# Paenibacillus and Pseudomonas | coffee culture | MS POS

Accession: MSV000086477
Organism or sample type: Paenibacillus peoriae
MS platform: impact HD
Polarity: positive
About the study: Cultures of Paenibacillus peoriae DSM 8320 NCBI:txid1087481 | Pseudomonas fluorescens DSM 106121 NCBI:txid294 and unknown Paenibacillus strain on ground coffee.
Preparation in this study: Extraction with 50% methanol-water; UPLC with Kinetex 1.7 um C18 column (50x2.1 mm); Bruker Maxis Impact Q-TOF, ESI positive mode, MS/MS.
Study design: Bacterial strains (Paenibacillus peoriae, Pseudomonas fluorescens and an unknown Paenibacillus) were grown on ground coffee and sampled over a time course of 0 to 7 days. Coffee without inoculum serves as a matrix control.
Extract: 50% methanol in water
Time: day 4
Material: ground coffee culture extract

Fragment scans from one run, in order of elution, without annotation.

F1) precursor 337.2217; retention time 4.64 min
m/z;rel. int.
81.0206;53
105.0287;60
133.0274;54
134.0303;53
145.0638;91
152.1089;194
153.1106;92
160.0491;84
165.0587;76
172.0487;66
186.0608;83
195.0559;68
216.0755;56
226.1017;58
250.1037;59
250.1249;65
253.0972;60
264.0920;54
265.2068;56
268.0824;92
274.9554;59
277.0651;68
279.1162;80
280.0902;74
293.1090;55
296.1072;75
298.1283;60
309.1987;74
311.2153;65
318.0919;57
320.1120;71
321.0867;76
335.0823;67
335.1234;68
335.1652;63
337.2220;1000

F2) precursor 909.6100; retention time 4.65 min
m/z;rel. int.
154.0885;80
182.0882;469
183.0904;49
185.0988;27
201.0954;54
245.1643;23
267.1862;51
272.1420;71
282.1649;41
295.1847;791
296.1876;129
300.1762;24
316.2082;30
366.2635;102
371.2184;77
385.2342;47
394.2610;649
395.2645;159
451.2829;33
477.3020;772
478.3053;224
479.3072;46
495.3138;472
496.3182;128
516.3358;39
576.3748;1000
577.3779;314
578.3825;56
594.3862;387
595.3889;116
596.3904;27
665.4254;757
666.4296;284
667.4309;64
778.5135;164
779.5147;62

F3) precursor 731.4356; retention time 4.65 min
m/z;rel. int.
195.0601;7
324.1769;6
395.2276;7
437.2681;14
459.2508;8
487.2454;7
505.2593;30
520.3082;9
572.3415;23
573.3433;7
600.3396;9
618.3480;189
619.3511;50
620.3522;14
728.4478;9
729.3961;8
731.4355;1000

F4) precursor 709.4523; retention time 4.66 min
m/z;rel. int.
72.0293;140
86.0486;41
155.0829;40
157.0999;86
171.0822;42
183.0830;112
184.1036;52
185.0993;85
195.0607;42
229.1316;20
245.1648;76
254.1311;53
295.1492;771
296.1517;127
316.2094;27
320.1460;21
366.2292;60
367.2276;28
394.2243;1000
395.2281;206
396.2285;31
465.2649;439
466.2682;120
578.3550;49
706.3943;20
706.4587;25
707.3839;23
707.4365;28

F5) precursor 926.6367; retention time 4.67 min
m/z;rel. int.
86.0489;129
155.0479;83
182.0876;73
223.0829;68
274.1368;27
280.1118;35
295.1848;137
297.2005;47
302.1345;85
325.1979;455
326.2003;88
377.1710;1000
378.1747;211
379.1769;27
394.2604;133
395.2637;40
410.2924;26
438.2896;638
439.2921;156
440.2961;25
477.3025;147
478.3048;35
490.2625;75
495.3140;102
496.3163;29
551.3785;196
552.3827;63
576.3750;231
577.3776;78
594.3863;100
595.3895;34
665.4261;241
666.4288;92
778.5130;85
779.5165;43
818.5063;47

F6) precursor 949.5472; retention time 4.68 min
m/z;rel. int.
86.0480;6
227.1516;6
290.1676;8
293.1707;9
311.2182;35
312.2213;6
320.1461;52
321.1484;8
325.1979;9
377.1711;19
378.1718;15
399.1541;8
403.2613;14
406.2617;13
424.3087;46
425.3099;9
433.2365;9
438.2881;12
439.2922;7
516.3489;17
517.3351;11
519.3505;15
520.3510;7
537.3992;20
538.3994;8
576.3760;6
602.4286;8
630.4247;10
632.4405;10
903.5283;19
904.5397;10
909.5498;17
945.5704;7
946.5789;12
947.5648;92
949.5468;1000

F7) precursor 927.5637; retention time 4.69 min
m/z;rel. int.
86.0484;117
155.0479;109
182.0885;134
223.0831;85
267.1867;158
280.1119;48
295.1852;220
296.1864;49
297.1996;61
302.1333;91
325.1974;463
326.2010;81
366.2639;42
377.1714;1000
378.1744;194
394.2600;234
395.2630;63
438.2891;643
439.2924;172
477.3035;232
478.3046;68
490.2628;86
495.3138;182
496.3184;49
551.3793;166
552.3789;47
576.3740;364
577.3762;113
594.3867;188
595.3879;60
665.4249;418
666.4283;148
778.5132;129
779.5163;53
818.5084;114
927.5616;484

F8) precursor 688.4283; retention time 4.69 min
m/z;rel. int.
86.0488;7
156.0682;7
171.1188;8
184.0429;13
195.0586;27
211.1183;11
261.1396;7
269.1462;9
279.1510;14
336.2409;7
337.2463;7
346.1915;8
348.2139;9
364.2147;14
365.1879;6
365.2134;8
375.1004;9
376.2113;15
432.2751;12
447.2571;11
449.2698;7
477.3002;22
478.2848;32
545.3715;46
546.3712;20
573.3623;8
591.3745;112
592.3762;35
685.2684;10
685.3698;13
685.4136;10
686.2654;9
686.3478;15
686.4114;12
686.4508;11
688.4294;1000

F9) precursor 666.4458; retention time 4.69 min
m/z;rel. int.
80.9844;29
86.0486;540
87.0524;25
95.9987;25
116.0296;113
117.0324;24
152.0735;25
154.0902;29
171.1183;31
184.0453;46
195.0590;101
199.1544;49
207.1256;25
211.1169;28
227.1514;49
229.1318;132
245.1675;22
297.1487;27
297.2003;168
298.2040;36
325.1400;61
325.1974;1000
326.2005;239
327.2000;42
360.1783;33
410.2041;41
410.2931;47
438.2890;551
439.2928;188
551.3817;57
552.3808;32
569.7964;23
663.3404;45
663.4337;29
664.2601;27
664.3575;37

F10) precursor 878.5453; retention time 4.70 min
m/z;rel. int.
311.2161;13
312.2192;8
320.1458;12
321.1490;6
424.3100;8
425.3134;8
426.3147;6
731.4731;60
732.4766;27
733.4743;6
875.4905;5
876.5281;23
878.5450;1000

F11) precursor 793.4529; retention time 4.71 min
m/z;rel. int.
86.0486;7
249.1384;6
320.1454;18
321.1495;10
337.2603;18
342.1309;7
446.2955;5
455.2163;5
568.3085;9
646.3795;195
647.3832;59
648.3862;14
791.4741;22
793.4532;1000

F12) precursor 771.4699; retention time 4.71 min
m/z;rel. int.
70.0130;48
86.0486;142
127.0476;23
155.0478;196
166.0538;22
223.0826;55
311.2164;21
320.1454;1000
321.1488;199
322.1516;24
339.2145;204
340.2185;39
433.2385;48
452.3047;44

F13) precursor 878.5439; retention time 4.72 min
m/z;rel. int.
86.0490;13
195.0599;10
211.1192;6
229.1327;6
311.2148;9
312.2227;10
320.1459;24
321.1487;6
325.1950;12
424.3065;14
425.3144;16
438.2925;6
448.2456;6
465.2687;7
466.2689;5
473.2990;5
538.4012;6
568.3139;6
591.3648;15
592.3867;8
731.4716;64
732.4720;31
733.4811;5
875.4375;9
875.5295;13
876.4960;96
878.5443;1000

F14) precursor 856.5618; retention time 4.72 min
m/z;rel. int.
86.0491;95
155.0479;95
195.0587;29
198.1214;72
199.1535;36
227.1516;62
302.1314;40
309.2000;21
311.2170;1000
312.2200;134
313.2207;29
319.1617;25
320.1459;423
321.1487;89
339.2140;36
340.2464;25
396.3131;43
403.1882;57
422.2955;34
424.3096;821
425.3118;226
426.3155;28
433.2357;79
434.2397;21
537.3995;226
538.4005;71
591.3761;33
853.5007;27
854.4633;26
854.5025;25

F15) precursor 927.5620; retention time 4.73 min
m/z;rel. int.
86.0483;67
155.0476;39
182.0874;52
223.0842;33
267.1873;130
295.1837;84
296.1860;22
302.1329;23
320.1450;46
325.1982;203
326.2026;21
377.1715;343
378.1730;73
394.2606;69
438.2890;213
439.2935;50
477.2998;69
478.3082;33
490.2600;27
495.3124;64
516.3168;27
551.3784;62
552.3800;26
576.3745;108
577.3759;48
591.3682;34
592.3686;21
594.3889;41
665.4268;126
666.4270;53
778.5103;38
814.4739;36
818.5067;35
924.5284;26
925.5099;63
927.5613;1000

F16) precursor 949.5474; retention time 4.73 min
m/z;rel. int.
86.0476;18
155.0476;27
183.1185;17
235.1216;63
295.1836;24
302.1305;16
311.2166;21
320.1463;57
325.1936;24
348.2150;49
349.2066;19
377.1703;164
378.1754;43
403.2578;19
406.2618;16
424.3061;32
438.2894;41
439.2929;17
461.3059;65
462.2982;17
490.2531;16
491.2802;16
516.3136;22
516.3550;17
517.3391;25
519.3508;21
551.3757;18
574.3981;24
591.3690;46
892.5258;17
903.5344;17
909.5459;23
945.5496;19
946.5490;32
947.5605;92
949.5461;1000

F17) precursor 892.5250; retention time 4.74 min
m/z;rel. int.
182.0873;5
295.1844;6
320.1458;15
325.1971;9
438.2886;10
439.2924;9
477.3015;6
745.4514;68
746.4522;26
747.4586;7
892.5251;1000

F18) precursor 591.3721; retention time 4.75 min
m/z;rel. int.
86.0484;10
120.0391;9
195.0611;19
252.0998;14
267.1483;17
283.0027;12
292.2057;23
294.2257;9
313.2576;13
319.1847;25
346.1980;15
347.1830;14
365.1917;127
366.1960;20
367.1943;8
380.2424;29
432.2744;50
433.2785;10
454.7431;9
460.2689;17
477.2964;14
478.2836;414
479.2855;132
480.2882;24
521.2773;9
589.2838;13
589.3530;15
591.3726;1000

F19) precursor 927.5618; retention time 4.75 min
m/z;rel. int.
86.0486;34
155.0477;18
182.0881;24
211.1900;16
223.0824;20
223.1929;14
267.1878;41
295.1837;37
302.1346;21
320.1459;31
325.1976;86
377.1706;159
378.1742;29
394.2615;32
433.2376;15
438.2889;127
439.2931;26
477.3040;39
478.3065;13
491.2790;18
492.2810;22
495.3171;20
551.3758;40
576.3757;52
577.3781;16
591.3629;14
594.3840;18
665.4268;46
666.4312;26
778.5088;19
814.4780;34
815.4753;14
924.4756;14
924.5438;13
925.5121;93
927.5612;1000

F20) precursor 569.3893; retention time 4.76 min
m/z;rel. int.
80.9837;24
86.0487;1000
87.0518;70
132.0636;40
154.9758;44
184.0427;25
184.1032;113
195.0607;95
196.0677;22
199.1541;53
206.0891;23
212.1027;26
245.1637;461
246.1681;44
274.1281;23
297.2034;99
298.1986;23
313.2584;248
320.2354;23
325.1978;208
326.2017;65
415.1670;21
438.2886;38
566.2480;24
566.2886;28
566.3693;30
567.3172;68

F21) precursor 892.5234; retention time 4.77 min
m/z;rel. int.
320.1448;14
321.1483;7
325.1972;9
326.2007;5
438.2889;9
439.2914;8
745.4516;72
746.4540;29
747.4583;7
892.5236;1000

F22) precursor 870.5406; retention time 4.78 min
m/z;rel. int.
70.0135;28
86.0488;214
155.0476;124
223.0834;33
297.2004;102
319.1609;29
320.1456;1000
321.1485;172
322.1509;21
325.1976;860
326.2008;145
327.2042;21
410.2923;45
433.2377;94
434.2416;23
438.2891;926
439.2926;235
440.2956;36
551.3787;216
552.3815;70

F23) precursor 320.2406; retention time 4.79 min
m/z;rel. int.
95.0418;33
98.9328;28
107.0441;22
109.0601;23
124.0766;28
130.0280;21
133.0638;26
134.0257;26
137.0588;23
148.0411;23
152.0616;20
159.0541;25
167.0866;29
176.0393;23
176.0836;23
185.0660;24
187.0767;26
196.0671;21
208.0409;22
208.1432;39
209.1393;107
211.0762;23
226.1449;21
239.0843;25
254.1761;29
260.0789;40
272.1545;22
277.0915;28
277.1886;22
278.0982;31
291.0986;27
303.1119;36
318.1192;30
318.1550;26
318.2234;57
320.2414;1000

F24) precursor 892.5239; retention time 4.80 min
m/z;rel. int.
155.0479;5
182.0871;5
235.1221;15
239.1536;5
295.1845;9
319.1607;5
320.1457;32
321.1485;8
325.1970;9
326.2003;8
348.2155;11
352.2461;8
433.2367;6
438.2909;6
439.2917;8
461.3047;15
465.3372;6
745.4521;77
746.4551;33
747.4557;7
892.5233;1000

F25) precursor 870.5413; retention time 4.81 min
m/z;rel. int.
70.0134;34
86.0486;215
155.0477;130
223.0834;33
297.2000;102
319.1608;50
320.1457;1000
321.1484;153
325.1975;859
326.2010;161
327.2033;26
410.2920;33
433.2372;92
434.2393;23
438.2890;948
439.2921;227
440.2953;38
551.3800;215
552.3804;65

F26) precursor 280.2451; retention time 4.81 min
m/z;rel. int.
67.0013;128
69.0190;163
79.0050;217
81.0208;627
83.0380;403
86.0129;95
91.0081;351
93.0232;314
95.0037;110
95.0403;1000
97.0185;135
97.0565;165
100.0322;303
105.0277;340
107.0417;299
109.0585;813
119.0453;380
121.0603;341
123.0772;280
124.9604;128
125.0575;121
126.0518;116
128.0684;157
133.0646;328
134.0621;93
135.0796;206
137.0583;101
137.0958;154
139.0735;130
140.0688;120
147.0823;342
161.0966;100
163.1139;124
184.0426;184
238.2319;133
263.2174;242

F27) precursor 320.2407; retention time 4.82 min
m/z;rel. int.
91.0061;39
120.0442;27
124.0753;26
133.0652;26
137.0090;25
146.0642;28
174.0625;44
184.0472;31
187.0534;30
196.1077;27
200.0914;30
201.0956;30
208.1422;247
209.1433;56
219.0887;53
220.0965;25
224.0791;27
236.0845;27
248.0877;90
249.0940;26
254.1006;38
254.1724;44
258.0899;33
273.1449;29
274.0671;26
277.0852;26
278.0921;35
290.1490;28
300.1790;27
301.0766;26
305.1125;26
318.1488;27
318.1917;123
320.2416;1000

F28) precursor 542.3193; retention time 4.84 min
m/z;rel. int.
86.0487;50
104.0635;283
146.9466;213
337.2600;142
338.2632;28
439.2143;27
483.2436;1000
484.2470;259
485.2495;42
542.3187;141

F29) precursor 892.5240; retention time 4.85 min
m/z;rel. int.
86.0489;6
104.0637;8
155.0480;14
182.0882;5
184.0450;5
235.1211;45
236.1252;7
295.1890;6
320.1452;86
321.1493;25
325.1967;5
348.2163;47
349.2030;20
351.2140;12
433.2388;13
438.2916;6
439.2934;7
461.3075;51
462.3011;18
464.3071;9
477.2999;8
483.2450;10
520.3373;16
521.3389;6
542.3189;11
543.3276;5
574.3953;14
576.3786;5
591.3702;6
595.2808;6
745.4528;67
746.4540;25
747.4578;7
892.5242;1000

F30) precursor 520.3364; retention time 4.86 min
m/z;rel. int.
86.0487;50
104.0635;210
124.9607;63
184.0439;1000
185.0474;59
258.0894;27
337.2593;29
502.3253;33
520.3364;147

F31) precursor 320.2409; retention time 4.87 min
m/z;rel. int.
79.0033;12
84.0332;11
107.0453;15
137.0306;19
138.0408;19
160.0414;18
161.0656;10
163.0795;14
181.1393;11
194.1180;24
207.1178;10
208.1444;13
209.1389;503
210.1435;16
241.0840;14
243.0881;12
248.0923;10
254.1781;16
277.2104;31
308.1914;14
318.0949;12
318.2242;49
320.2410;1000

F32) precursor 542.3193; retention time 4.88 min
m/z;rel. int.
86.0492;54
104.0632;251
146.9465;238
320.2402;38
337.2599;174
338.2638;33
439.2125;21
483.2430;1000
484.2466;231
485.2504;47
542.3176;144

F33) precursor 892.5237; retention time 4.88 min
m/z;rel. int.
155.0467;20
180.0725;19
182.0871;45
195.0585;12
235.1209;68
236.1216;15
293.1679;20
295.1845;72
313.2579;12
320.1457;138
321.1480;32
325.1953;12
348.2155;58
349.2155;29
351.2130;24
392.2498;11
394.2605;26
433.2328;14
438.2903;13
461.3064;75
462.3079;15
464.3045;24
475.2880;13
477.3012;75
478.3095;22
520.3371;15
542.3197;20
574.3997;22
576.3733;42
577.3851;17
592.3721;12
647.4132;15
745.4490;72
746.4576;31
890.5336;12
892.5231;1000

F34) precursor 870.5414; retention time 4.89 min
m/z;rel. int.
86.0490;247
104.0645;32
155.0478;78
184.0431;33
195.0600;68
280.2438;27
297.1997;56
313.2567;78
319.1592;51
320.1441;875
320.2350;38
321.1465;198
325.1985;797
326.2002;183
327.2060;37
337.2623;39
410.2955;39
433.2369;103
434.2434;26
438.2879;1000
439.2923;179
440.2940;60
483.2424;52
520.3403;51
542.3204;79
551.3779;200
552.3851;65
569.3352;24
570.3323;26
571.2069;28
572.2234;29
573.2401;26
574.2217;26
867.4800;45
867.5270;37
868.5159;59

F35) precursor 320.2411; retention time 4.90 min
m/z;rel. int.
81.0199;20
194.1121;88
209.1392;1000
210.1423;65
277.2080;44
318.2247;183
320.2416;658

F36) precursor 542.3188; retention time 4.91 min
m/z;rel. int.
86.0480;56
104.0634;241
146.9465;296
195.0613;33
320.2419;76
321.2430;21
337.2604;151
338.2636;23
359.2428;26
439.2163;21
483.2428;1000
484.2475;255
485.2499;45
542.3188;183

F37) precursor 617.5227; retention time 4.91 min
m/z;rel. int.
316.2083;22
317.2124;28
318.2253;625
319.2283;148
320.2407;1000
321.2442;191
322.2477;20
477.9849;21
540.0026;42

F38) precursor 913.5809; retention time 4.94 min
m/z;rel. int.
155.0488;6
182.0876;13
184.0432;6
197.1726;5
253.1685;22
295.1839;11
296.1890;8
318.2221;7
320.1453;37
321.1509;8
337.2595;6
366.2625;42
367.2691;7
394.2576;6
433.2400;6
477.3009;13
478.3070;14
479.3547;74
480.3567;20
499.2858;10
542.3186;6
576.3724;7
577.3782;8
592.4422;25
593.4478;10
782.4752;7
800.4922;36
801.4949;12
910.5419;9
911.5679;24
913.5808;1000

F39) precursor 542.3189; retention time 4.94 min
m/z;rel. int.
86.0487;62
104.0636;233
146.9457;241
195.0602;57
318.2267;53
320.2417;31
337.2593;128
338.2633;32
439.2184;22
483.2429;1000
484.2465;201
485.2483;56
540.3051;22
542.3194;148

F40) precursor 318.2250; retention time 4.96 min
m/z;rel. int.
105.0256;5
109.0569;10
119.0067;6
131.0483;6
133.0652;5
135.0793;8
145.0633;7
147.0857;5
159.0826;9
164.0785;5
166.0522;5
192.0672;5
200.1285;5
230.0679;5
255.1873;7
260.0907;7
316.0980;8
316.1281;6
316.2117;23
316.2813;23
318.2251;1000
